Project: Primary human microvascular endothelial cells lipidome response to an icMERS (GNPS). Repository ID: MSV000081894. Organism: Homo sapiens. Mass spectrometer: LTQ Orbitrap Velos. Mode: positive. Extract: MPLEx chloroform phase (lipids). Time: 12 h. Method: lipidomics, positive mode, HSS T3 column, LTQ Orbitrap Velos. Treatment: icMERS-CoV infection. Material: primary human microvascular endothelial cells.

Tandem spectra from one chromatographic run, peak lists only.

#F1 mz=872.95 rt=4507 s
strong (>30%): 855.0093 856.0035
medium (5-30%): 578.7262 687.7335 774.9907 837.0046 838.0682
weak (<5%): 575.5804 830.9178 839.2323

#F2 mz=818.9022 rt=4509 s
strong (>30%): 801.9042
medium (5-30%): 356.3822 800.9033
weak (<5%): 562.6595 580.7103 633.6351 773.0477

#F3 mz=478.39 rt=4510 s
strong (>30%): 102.1272 167.9934 419.8527
medium (5-30%): 103.1310 304.9016 322.9212 360.8368 420.8463 451.8177 460.2289

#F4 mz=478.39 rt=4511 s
strong (>30%): 460.2634 461.2922
medium (5-30%): 137.0841 165.1963 168.0295 268.3087 286.3155 350.0197 420.4955
weak (<5%): 324.3961

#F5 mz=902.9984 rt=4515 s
strong (>30%): 885.8602
medium (5-30%): 603.5652 884.4122
weak (<5%): 370.3959 631.6341 868.0858

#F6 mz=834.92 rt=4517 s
strong (>30%): 184.0728
medium (5-30%): 185.0779 268.2969 300.3261 338.3771 342.3745 356.3868 662.7126
weak (<5%): 95.0847 631.2862

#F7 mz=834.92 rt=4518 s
strong (>30%): 680.8594 816.9767 817.9818
medium (5-30%): 184.1614 474.5177 534.8427 535.6472 563.5239 638.7260 789.0424

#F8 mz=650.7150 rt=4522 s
strong (>30%): 328.3632
medium (5-30%): 356.4170 370.4214 412.4526 454.5354 496.5990
weak (<5%): 300.3653 338.4034 408.4870 594.7169

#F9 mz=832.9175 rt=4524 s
strong (>30%): 815.1661 815.9980
medium (5-30%): 184.1333
weak (<5%): 552.7399 590.8965 636.7449 786.9675 797.5997 798.9579 814.1448

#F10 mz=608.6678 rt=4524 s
strong (>30%): 608.6689
medium (5-30%): 282.3149 296.3304 352.3930 520.5801 590.6583
weak (<5%): 338.3770 454.4969 538.5902 591.6613

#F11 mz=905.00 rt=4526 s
strong (>30%): 887.3240 888.0898 904.9968
medium (5-30%): 577.6499 603.6426 605.6315 886.2767
weak (<5%): 604.7172 631.7374

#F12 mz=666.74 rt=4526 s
strong (>30%): 666.7383
medium (5-30%): 352.3934 353.3967 647.7249 648.7292
weak (<5%): 339.3806 354.3999 356.3882 357.3912

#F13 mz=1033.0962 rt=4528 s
strong (>30%): 962.2101 968.3812 980.2997 998.1525 999.6598 1015.2032 1016.0682
medium (5-30%): 745.7418 970.2764 977.2068

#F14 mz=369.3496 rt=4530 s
strong (>30%): 369.3511
medium (5-30%): 109.1008 135.1166 147.1166 149.1321 161.1322 175.1477 215.1790 243.2102 259.2419

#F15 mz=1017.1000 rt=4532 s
strong (>30%): 982.1832 999.1281 1000.0922
medium (5-30%): 661.6979 689.7316 718.0815 941.1152 961.0602 964.0680 981.1927

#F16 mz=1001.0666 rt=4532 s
strong (>30%): 228.1669 319.7742 331.9287 407.2499 472.3020 616.8179 927.0215 959.0983 960.4017 983.0553

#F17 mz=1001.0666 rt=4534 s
strong (>30%): 966.0913
medium (5-30%): 927.1730 948.2091 983.2855 984.1504

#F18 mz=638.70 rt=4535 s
strong (>30%): 356.4193 357.4312 358.4096
medium (5-30%): 620.7103
weak (<5%): 619.7899 621.6050

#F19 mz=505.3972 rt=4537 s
strong (>30%): 97.1003 104.0198 153.8311 165.0976 165.1655 236.2368 418.1847 473.7185

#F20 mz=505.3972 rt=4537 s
strong (>30%): 447.1413 487.4793 488.5315
medium (5-30%): 113.1136 217.2561 235.2792 359.1780 393.3490 445.7779 497.2741

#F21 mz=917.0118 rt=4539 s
strong (>30%): 900.0209
medium (5-30%): 881.9814 898.9882
weak (<5%): 342.3285 819.0437 880.9304 897.8792

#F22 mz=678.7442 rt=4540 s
strong (>30%): 272.2887 300.3029
medium (5-30%): 310.3245 338.4092 340.3811 356.4027 548.6170 660.8740 661.6310
weak (<5%): 590.6356

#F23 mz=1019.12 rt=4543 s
strong (>30%): 1001.1338
medium (5-30%): 719.7816 747.7842 963.9351 983.0970 984.1496 1002.1922
weak (<5%): 605.5562 717.7798 745.7997

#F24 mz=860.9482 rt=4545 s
strong (>30%): 184.0728
medium (5-30%): 300.3253 356.3878 860.9574
weak (<5%): 97.1007 111.1162 124.9992 185.0769 282.3157 338.3781

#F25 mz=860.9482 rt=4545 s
strong (>30%): 843.9550
medium (5-30%): 356.4177 843.0013
weak (<5%): 184.0866 576.6534 604.7159

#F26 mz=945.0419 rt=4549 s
strong (>30%): 927.2197 928.1279
medium (5-30%): 910.1780 926.1155
weak (<5%): 239.2503 370.3640 676.7796

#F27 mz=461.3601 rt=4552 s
strong (>30%): 85.1104 99.1163 141.0954 155.1358 289.1564 303.1196 307.2218
medium (5-30%): 149.1153 321.1666 443.3858

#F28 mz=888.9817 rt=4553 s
strong (>30%): 871.2897 872.0532
weak (<5%): 356.4212 548.7706 564.7632 580.7430 589.7048 603.3243 620.6897 855.0750

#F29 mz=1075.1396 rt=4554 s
strong (>30%): 662.8266 688.4158 689.6627 690.7501 691.8012 773.8757 1010.2162 1027.9897 1057.1636 1058.0951

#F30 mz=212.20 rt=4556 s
strong (>30%): 58.0059 141.1754 152.1881 155.1657 179.2316 194.1875 195.2453
medium (5-30%): 124.0756 154.1207 169.2038

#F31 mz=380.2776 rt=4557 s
strong (>30%): 362.3431 363.3111
medium (5-30%): 152.1945 193.1719 204.8499 294.2221 296.2921 302.1952 306.3707 320.1216

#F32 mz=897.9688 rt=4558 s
strong (>30%): 880.0411
medium (5-30%): 547.5918 631.8055 645.8098 659.7901 687.9129 729.9800 757.9879 814.0010 842.0843

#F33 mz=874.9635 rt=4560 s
strong (>30%): 857.0436 858.0179
medium (5-30%): 575.6101 689.8008
weak (<5%): 562.7491 577.7075 590.7622 603.5710 618.7701 829.1133

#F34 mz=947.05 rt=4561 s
strong (>30%): 930.0323
medium (5-30%): 929.0112
weak (<5%): 225.2688 927.7073 928.3076

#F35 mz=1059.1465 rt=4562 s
strong (>30%): 1024.1766 1041.2446 1042.2699
medium (5-30%): 955.2495 980.0977 996.3137 1003.1501 1006.2173 1023.1661 1050.5122

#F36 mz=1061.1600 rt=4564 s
strong (>30%): 1043.1820
medium (5-30%): 1025.2147 1026.2292 1044.2141 1061.1652
weak (<5%): 1006.0867 1008.2029 1012.2294

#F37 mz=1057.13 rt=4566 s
strong (>30%): 1022.1685 1039.2976 1040.2893
medium (5-30%): 675.9745 757.9965 761.0076 822.1420 1001.2048 1004.1191 1021.2000

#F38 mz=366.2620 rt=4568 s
strong (>30%): 309.0208 340.0358
medium (5-30%): 224.1526 252.0567 261.0975 268.3230 306.3109 308.0110 322.3296 348.3366

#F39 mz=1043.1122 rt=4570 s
strong (>30%): 1008.0620
medium (5-30%): 969.1788 990.1292 1025.1475 1026.1503
weak (<5%): 687.7447

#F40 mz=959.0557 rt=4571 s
strong (>30%): 941.2243 942.0947
medium (5-30%): 631.6514 659.7487 924.1208 939.9158
weak (<5%): 603.5387 861.0616 899.1481 922.9954

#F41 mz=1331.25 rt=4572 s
strong (>30%): 665.8579 666.9930 694.7126 1312.5974 1313.3630 1314.4521
medium (5-30%): 664.8926 722.7357 748.8068 1273.4635

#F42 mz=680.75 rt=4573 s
strong (>30%): 356.3880 357.3909 358.3939

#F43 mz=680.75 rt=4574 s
strong (>30%): 357.4156 358.3741
weak (<5%): 359.0063

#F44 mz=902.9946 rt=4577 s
strong (>30%): 885.9878
medium (5-30%): 590.7780 591.7994 603.5242 885.0014
weak (<5%): 646.8099 647.7863

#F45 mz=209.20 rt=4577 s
strong (>30%): 149.0521 167.0340 191.0271

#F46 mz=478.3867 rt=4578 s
strong (>30%): 460.2255 461.2267
medium (5-30%): 289.8195 293.2932 341.0407 391.1861 418.4051 419.6651 436.7445 462.2625

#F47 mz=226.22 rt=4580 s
strong (>30%): 180.1680 208.1751 209.1734
medium (5-30%): 140.1383 164.2090 183.9494 192.2259
weak (<5%): 117.0631 185.0569 194.2015

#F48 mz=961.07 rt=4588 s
strong (>30%): 943.3768 944.0403
medium (5-30%): 661.6299 925.5692 926.3724 942.4709 944.9448
weak (<5%): 605.6331 687.5939 927.0593

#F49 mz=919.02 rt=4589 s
strong (>30%): 901.2112 902.0815
medium (5-30%): 576.6979 590.8303 591.7606 680.8521 859.3338 872.9163 887.9915 900.3351

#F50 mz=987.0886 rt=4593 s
strong (>30%): 969.3598 970.1276
medium (5-30%): 631.6905 659.7886 687.7592 951.9995 968.5203
weak (<5%): 239.2355 929.0977 967.3285

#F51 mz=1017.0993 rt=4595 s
strong (>30%): 201.1271
medium (5-30%): 162.9980 164.1501 191.2002 302.1708 373.7141 383.7538 925.9467 1007.9887

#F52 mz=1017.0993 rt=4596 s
strong (>30%): 1000.2459
medium (5-30%): 999.2933
weak (<5%): 982.2051 1001.2151

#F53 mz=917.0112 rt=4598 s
strong (>30%): 899.3126 900.0876
medium (5-30%): 898.2669
weak (<5%): 882.0522 883.1207

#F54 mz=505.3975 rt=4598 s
strong (>30%): 144.9625 228.7946 394.1461 405.2073

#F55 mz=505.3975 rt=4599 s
strong (>30%): 109.1503 323.3664 341.3234 347.3710 393.3793 447.2897 488.5147 496.9489
medium (5-30%): 403.4725 463.4928

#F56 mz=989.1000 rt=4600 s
strong (>30%): 971.9499 989.1052
medium (5-30%): 372.3441 926.0885 970.3171
weak (<5%): 633.7533 703.9122 942.2100 959.2631 972.7014

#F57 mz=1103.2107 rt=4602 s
strong (>30%): 1085.2828
medium (5-30%): 1067.3546 1068.3008 1084.5873 1086.2880 1103.1973
weak (<5%): 1048.0782

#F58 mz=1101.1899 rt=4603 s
strong (>30%): 1066.3207 1083.4014 1084.4034
medium (5-30%): 687.7897 801.9780 1026.4114 1045.2252 1048.3673 1065.2766
weak (<5%): 689.8338

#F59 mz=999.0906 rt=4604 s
strong (>30%): 981.0894 982.1241
medium (5-30%): 340.3782 901.0313 915.0219 941.0812 942.1396 957.1422 963.4083 964.1420

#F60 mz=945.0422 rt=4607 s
strong (>30%): 928.0222 945.0498
medium (5-30%): 927.1253
weak (<5%): 926.0314
